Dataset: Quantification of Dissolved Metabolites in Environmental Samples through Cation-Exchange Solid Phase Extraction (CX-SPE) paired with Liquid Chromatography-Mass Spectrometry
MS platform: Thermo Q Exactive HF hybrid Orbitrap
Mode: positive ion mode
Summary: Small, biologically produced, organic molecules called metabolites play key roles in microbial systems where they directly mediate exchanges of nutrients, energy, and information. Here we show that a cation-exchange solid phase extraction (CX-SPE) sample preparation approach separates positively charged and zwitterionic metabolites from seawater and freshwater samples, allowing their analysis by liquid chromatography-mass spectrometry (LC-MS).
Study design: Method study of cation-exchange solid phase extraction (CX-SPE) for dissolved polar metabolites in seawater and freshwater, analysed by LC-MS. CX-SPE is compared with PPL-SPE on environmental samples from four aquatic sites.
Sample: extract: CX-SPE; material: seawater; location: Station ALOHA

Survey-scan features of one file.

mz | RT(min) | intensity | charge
254.980 | 17.41 | 1.6e4 | -
321.914 | 17.47 | 1.6e4 | -
105.045 | 17.49 | 4.0e4 | -
422.870 | 17.59 | 3.8e4 | 1
105.045 | 17.59 | 3.8e4 | -
344.892 | 17.59 | 2.9e4 | -
352.260 | 17.60 | 1.6e4 | -
401.888 | 17.72 | 1.9e4 | -
96.056 | 17.80 | 5.0e4 | -
112.062 | 17.80 | 4.5e4 | -
120.056 | 17.80 | 2.7e4 | -
108.045 | 17.80 | 2.3e4 | -
70.041 | 17.80 | 1.7e4 | -
212.075 | 17.85 | 4.4e4 | -
97.051 | 17.85 | 1.8e4 | -
105.045 | 18.13 | 3.6e4 | -
212.075 | 18.25 | 3.3e4 | -
105.045 | 18.26 | 3.1e4 | -
404.859 | 18.26 | 1.8e4 | -
366.875 | 18.26 | 1.7e4 | -
87.092 | 18.46 | 9.7e4 | -
70.041 | 18.54 | 1.6e4 | -
97.051 | 18.56 | 1.7e4 | -
212.075 | 18.57 | 3.9e4 | -
256.059 | 18.82 | 3.2e4 | -
316.971 | 18.90 | 1.8e4 | -
416.374 | 19.02 | 1.8e4 | -
105.045 | 19.03 | 3.1e4 | -
105.045 | 19.17 | 3.1e4 | -
212.075 | 19.25 | 4.0e4 | -
220.926 | 19.39 | 1.7e4 | -
120.941 | 19.53 | 1.7e4 | -
290.955 | 19.58 | 1.6e4 | -
278.903 | 19.74 | 3.1e4 | -
456.964 | 19.74 | 1.6e4 | -
138.091 | 19.77 | 1.1e5 | 1
96.056 | 19.77 | 5.3e4 | -
105.045 | 19.77 | 3.4e4 | -
97.051 | 19.77 | 1.6e4 | -
144.081 | 19.77 | 1.6e4 | -
175.119 | 19.89 | 2.9e4 | -
78.956 | 19.94 | 4.0e4 | -
61.042 | 19.94 | 3.5e4 | -
61.042 | 20.07 | 3.6e4 | -
146.926 | 20.18 | 2.0e4 | -
362.024 | 20.41 | 3.5e4 | -
294.874 | 20.41 | 1.7e4 | -
147.055 | 20.46 | 2.1e4 | -
356.856 | 20.46 | 1.6e4 | -
96.056 | 20.48 | 6.8e4 | -
112.062 | 20.48 | 6.5e4 | -
120.056 | 20.48 | 3.6e4 | -
184.920 | 20.48 | 2.9e4 | -
107.061 | 20.48 | 2.7e4 | -
144.081 | 20.48 | 1.9e4 | -
120.081 | 20.48 | 1.7e4 | -
97.051 | 20.51 | 2.2e4 | -
61.068 | 20.54 | 3.8e4 | -
208.939 | 20.59 | 2.4e4 | -
203.956 | 20.62 | 1.9e4 | -
252.026 | 20.64 | 3.2e4 | -
446.847 | 20.64 | 2.2e4 | -
134.097 | 20.64 | 1.7e4 | -
252.929 | 20.64 | 1.6e4 | -
140.959 | 20.66 | 3.5e4 | -
296.053 | 20.67 | 4.1e4 | -
292.877 | 20.70 | 4.7e4 | -
380.875 | 20.70 | 3.6e4 | -
250.892 | 20.72 | 4.8e4 | -
402.016 | 20.72 | 2.1e4 | -
190.061 | 20.72 | 1.7e4 | -
198.001 | 20.74 | 1.7e4 | -
270.885 | 20.75 | 1.1e5 | -
380.901 | 20.75 | 2.8e4 | -
218.937 | 20.75 | 2.6e4 | -
96.958 | 20.75 | 2.2e4 | -
119.082 | 20.75 | 2.2e4 | -
240.919 | 20.80 | 2.8e4 | -
308.886 | 20.80 | 1.7e4 | -
340.883 | 20.82 | 8.3e4 | -
310.878 | 20.82 | 8.2e4 | -
318.901 | 20.82 | 5.4e4 | -
290.884 | 20.83 | 3.2e4 | -
184.181 | 20.87 | 1.7e4 | -
286.859 | 20.88 | 2.3e4 | -
326.852 | 20.88 | 1.7e4 | -
212.033 | 20.90 | 6.6e4 | -
186.912 | 20.92 | 4.6e4 | -
268.894 | 20.93 | 3.0e4 | -
202.934 | 20.93 | 3.0e4 | -
526.884 | 20.93 | 2.0e4 | -
164.107 | 20.93 | 2.0e4 | -
101.080 | 20.95 | 1.6e4 | -
164.930 | 20.98 | 4.4e4 | -
116.002 | 20.98 | 1.6e4 | -
296.918 | 21.01 | 5.4e4 | -
332.869 | 21.01 | 2.5e4 | -
328.844 | 21.01 | 2.1e4 | -
136.950 | 21.01 | 2.0e4 | -
202.922 | 21.03 | 5.8e4 | -
376.849 | 21.03 | 3.4e4 | -
285.229 | 21.03 | 1.8e4 | -
157.029 | 21.03 | 1.8e4 | -
135.102 | 21.03 | 1.7e4 | -
548.866 | 21.03 | 1.7e4 | -
251.991 | 21.03 | 1.6e4 | -
97.992 | 21.08 | 1.3e5 | -
181.034 | 21.09 | 9.5e4 | -
142.948 | 21.11 | 2.9e4 | -
167.155 | 21.11 | 1.8e4 | -
398.841 | 21.11 | 1.6e4 | -
120.024 | 21.13 | 1.9e4 | -
143.040 | 21.14 | 6.7e4 | -
226.905 | 21.16 | 4.1e4 | -
402.883 | 21.16 | 3.7e4 | -
162.929 | 21.16 | 3.5e4 | -
424.865 | 21.16 | 2.3e4 | -
464.884 | 21.16 | 2.0e4 | -
119.040 | 21.16 | 1.9e4 | -
123.041 | 21.18 | 2.5e4 | -
346.845 | 21.18 | 2.1e4 | -
209.013 | 21.19 | 1.7e4 | -
232.912 | 21.22 | 2.5e4 | -
214.984 | 21.24 | 2.6e4 | -
143.154 | 21.24 | 1.9e4 | -
270.909 | 21.26 | 2.3e4 | -
164.971 | 21.26 | 2.3e4 | -
186.953 | 21.26 | 2.2e4 | -
202.180 | 21.26 | 2.0e4 | -
80.949 | 21.27 | 5.3e4 | -
207.018 | 21.27 | 3.7e4 | -
244.906 | 21.27 | 2.3e4 | -
194.998 | 21.27 | 2.2e4 | -
141.984 | 21.29 | 2.6e4 | -
82.946 | 21.29 | 2.1e4 | -
262.872 | 21.29 | 2.1e4 | -
222.950 | 21.29 | 1.9e4 | -
374.904 | 21.29 | 1.6e4 | -
145.076 | 21.31 | 1.3e5 | -
139.988 | 21.31 | 5.3e4 | -
300.885 | 21.31 | 3.1e4 | -
115.965 | 21.31 | 2.6e4 | -
158.986 | 21.31 | 1.8e4 | -
486.865 | 21.31 | 1.7e4 | -
200.969 | 21.32 | 2.3e4 | -
230.917 | 21.34 | 6.6e4 | -
208.934 | 21.34 | 4.7e4 | -
178.986 | 21.34 | 4.2e4 | -
210.930 | 21.34 | 2.3e4 | -
180.982 | 21.34 | 1.8e4 | -
193.002 | 21.36 | 5.0e4 | -
129.957 | 21.47 | 3.6e4 | -
115.123 | 21.52 | 1.3e5 | -
145.097 | 21.52 | 1.3e5 | -
141.113 | 21.52 | 1.2e5 | -
139.087 | 21.52 | 1.1e5 | -
134.071 | 21.52 | 1.1e5 | -
98.097 | 21.52 | 1.0e5 | -
139.123 | 21.52 | 1.0e5 | -
86.072 | 21.52 | 8.8e4 | -
137.108 | 21.52 | 8.7e4 | -
195.124 | 21.52 | 8.2e4 | -
86.097 | 21.52 | 8.0e4 | -
143.118 | 21.52 | 6.4e4 | -
204.124 | 21.52 | 4.9e4 | -
143.082 | 21.53 | 1.0e5 | -
168.077 | 21.53 | 9.0e4 | -
154.990 | 21.53 | 7.7e4 | -
